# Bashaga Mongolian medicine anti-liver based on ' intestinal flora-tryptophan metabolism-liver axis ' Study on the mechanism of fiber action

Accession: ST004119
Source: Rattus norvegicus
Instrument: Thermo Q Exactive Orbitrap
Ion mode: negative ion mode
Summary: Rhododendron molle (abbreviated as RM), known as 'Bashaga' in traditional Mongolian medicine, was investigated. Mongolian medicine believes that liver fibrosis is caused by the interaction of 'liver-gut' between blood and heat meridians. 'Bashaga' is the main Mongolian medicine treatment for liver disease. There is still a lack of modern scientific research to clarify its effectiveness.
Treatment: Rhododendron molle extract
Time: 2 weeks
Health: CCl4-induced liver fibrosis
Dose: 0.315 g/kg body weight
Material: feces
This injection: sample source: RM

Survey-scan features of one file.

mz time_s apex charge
191.0916 173 1.8e5 -
200.0557 173 1.8e5 -
316.1511 173 1.7e5 -
417.0970 173 1.7e5 -
278.0339 173 1.7e5 -
264.0547 173 1.7e5 -
247.0820 173 1.6e5 -
267.0545 173 1.5e5 -
339.0678 173 1.5e5 -
214.0715 173 1.5e5 -
280.9618 173 1.5e5 -
221.0120 173 1.4e5 -
239.0590 173 1.4e5 -
239.0358 173 1.3e5 -
174.0763 173 1.3e5 -
293.0336 173 1.3e5 -
265.0387 173 1.3e5 -
234.0439 173 1.2e5 -
289.0861 173 1.2e5 -
248.1137 173 1.2e5 -
285.1090 173 1.1e5 -
257.0776 173 1.1e5 -
346.1615 173 1.0e5 -
273.1092 173 1.0e5 -
136.0392 173 9.6e4 -
205.0169 173 9.3e4 -
283.0493 173 9.2e4 -
259.0934 173 8.9e4 -
337.0599 173 8.5e4 -
475.1645 173 8.5e4 -
276.1088 173 8.4e4 -
308.0445 173 8.2e4 -
216.0126 173 8.1e4 -
315.1672 173 8.0e4 -
352.1876 173 7.1e4 -
276.0545 173 7.0e4 -
258.0617 173 7.0e4 -
360.1774 173 7.0e4 -
204.0330 173 6.9e4 -
322.0598 173 6.7e4 -
281.1141 173 6.7e4 -
311.0803 173 6.5e4 -
293.1242 173 5.9e4 -
309.0285 173 5.8e4 -
177.0218 173 5.5e4 -
208.0608 173 5.2e4 -
231.0507 173 5.0e4 -
301.1403 173 4.7e4 -
326.1354 173 4.5e4 -
313.1042 173 4.3e4 -
184.0606 175 5.5e5 -
287.0884 175 4.3e5 -
233.0120 175 3.6e5 -
215.1395 175 3.4e5 -
214.0173 175 3.3e5 -
188.0920 175 2.6e5 -
477.1719 175 2.4e5 1
235.1183 175 2.3e5 -
298.0601 175 1.9e5 -
211.0718 175 1.8e5 -
249.0976 175 1.6e5 -
213.1239 175 1.5e5 -
219.0869 175 1.4e5 -
291.9954 175 1.4e5 -
244.0823 175 1.4e5 -
330.1668 175 1.3e5 -
288.0548 175 1.3e5 -
316.1875 175 1.1e5 -
335.0444 175 1.1e5 -
221.0485 175 1.1e5 -
221.1024 175 9.4e4 -
175.0603 175 9.2e4 -
138.0184 175 8.7e4 -
283.1296 175 8.4e4 -
159.0653 175 8.1e4 -
245.0662 175 8.0e4 -
212.0559 175 8.0e4 -
342.0760 175 7.5e4 -
277.0853 175 7.5e4 -
229.0350 175 7.1e4 -
292.0496 175 6.8e4 -
155.0339 175 6.8e4 -
181.0710 175 5.6e4 -
309.1093 175 5.0e4 -
284.0774 175 4.9e4 -
112.9979 175 4.1e4 -
279.0544 177 1.8e5 -
286.1771 177 1.7e5 -
255.0984 177 1.5e5 -
344.1825 177 1.3e5 -
242.0667 177 1.2e5 -
301.9971 177 1.2e5 -
244.1188 177 1.1e5 -
228.0872 177 1.1e5 -
293.1144 177 9.5e4 -
277.1192 177 8.7e4 -
229.1189 177 8.5e4 -
228.0509 177 8.1e4 -
291.1086 177 7.6e4 -
282.1095 177 7.5e4 -
299.1247 177 7.3e4 -
317.1351 177 6.8e4 -
329.1354 177 6.4e4 -
239.0668 177 6.1e4 -
272.1140 177 5.8e4 -
179.0375 177 5.8e4 -
279.1350 177 5.7e4 -
259.0822 177 4.8e4 -
274.0933 179 5.0e5 -
230.1029 179 2.7e5 -
295.0856 179 2.5e5 -
161.0809 179 2.4e5 -
358.1983 179 1.9e5 -
255.9918 179 1.9e5 -
284.0595 179 1.8e5 -
193.0168 179 1.8e5 -
178.0501 179 1.6e5 -
218.0123 179 1.5e5 -
231.0328 179 1.5e5 -
223.0642 179 1.5e5 -
334.1410 179 1.4e5 -
246.0074 179 1.3e5 -
226.0716 179 1.3e5 -
271.0936 179 1.2e5 -
263.0775 179 1.2e5 -
289.0498 179 1.0e5 -
429.0968 179 1.0e5 -
253.0749 179 9.9e4 -
305.0335 179 9.7e4 -
225.0876 179 9.5e4 -
243.0507 179 9.1e4 -
224.0307 179 9.0e4 -
154.0611 179 5.5e4 -
297.1092 179 5.2e4 -
267.1349 179 4.9e4 -
159.0289 181 5.7e5 -
232.0281 181 3.9e5 -
187.1080 181 2.8e5 -
164.0707 181 2.8e5 -
231.1347 181 2.8e5 -
281.0989 181 2.7e5 -
258.0982 181 2.7e5 -
251.0595 181 2.4e5 -
277.1291 181 2.4e5 -
258.1458 181 1.9e5 -
229.0825 181 1.9e5 -
146.0812 181 1.8e5 -
213.0875 181 1.7e5 -
231.0205 181 1.6e5 -
255.0541 181 1.6e5 -
269.1143 181 1.6e5 -
231.0385 181 1.6e5 -
346.1409 181 1.3e5 -
244.1299 181 1.2e5 -
307.1761 181 1.1e5 -
299.0805 181 1.0e5 -
222.0400 181 9.3e4 -
270.0677 181 9.2e4 -
321.1553 181 9.1e4 -
168.0656 181 8.7e4 -
217.0713 181 8.6e4 -
211.0277 181 8.1e4 -
216.0331 181 8.0e4 -
362.0547 181 7.7e4 -
288.1088 181 7.6e4 -
260.0234 181 7.5e4 -
290.1245 181 7.2e4 -
261.0979 181 6.8e4 -
309.0652 181 6.8e4 -
270.0984 181 6.2e4 -
345.1776 181 6.0e4 -
227.1396 183 5.4e5 -
269.1507 183 4.5e5 -
253.1192 183 4.4e5 -
305.1605 183 4.0e5 1
273.1344 183 3.6e5 -
200.0921 183 3.5e5 -
273.0980 183 3.1e5 -
187.0967 183 3.0e5 -
230.0124 183 2.6e5 -
171.0653 183 2.5e5 -
201.1238 183 2.2e5 -
321.0649 183 2.2e5 -
237.0435 183 2.1e5 -
173.0446 183 2.1e5 -
214.1079 183 2.0e5 -
289.0387 183 2.0e5 -
249.0436 183 1.6e5 -
202.1078 183 1.6e5 -
232.1186 183 1.5e5 -
191.0376 183 1.4e5 -
235.0277 183 1.3e5 -
333.0286 183 1.3e5 -
263.1499 183 1.3e5 -
205.1075 183 1.3e5 -
317.1240 183 1.2e5 -
256.0825 183 1.1e5 -
331.0127 183 1.1e5 -
380.0115 183 1.0e5 -
365.0907 183 9.9e4 -
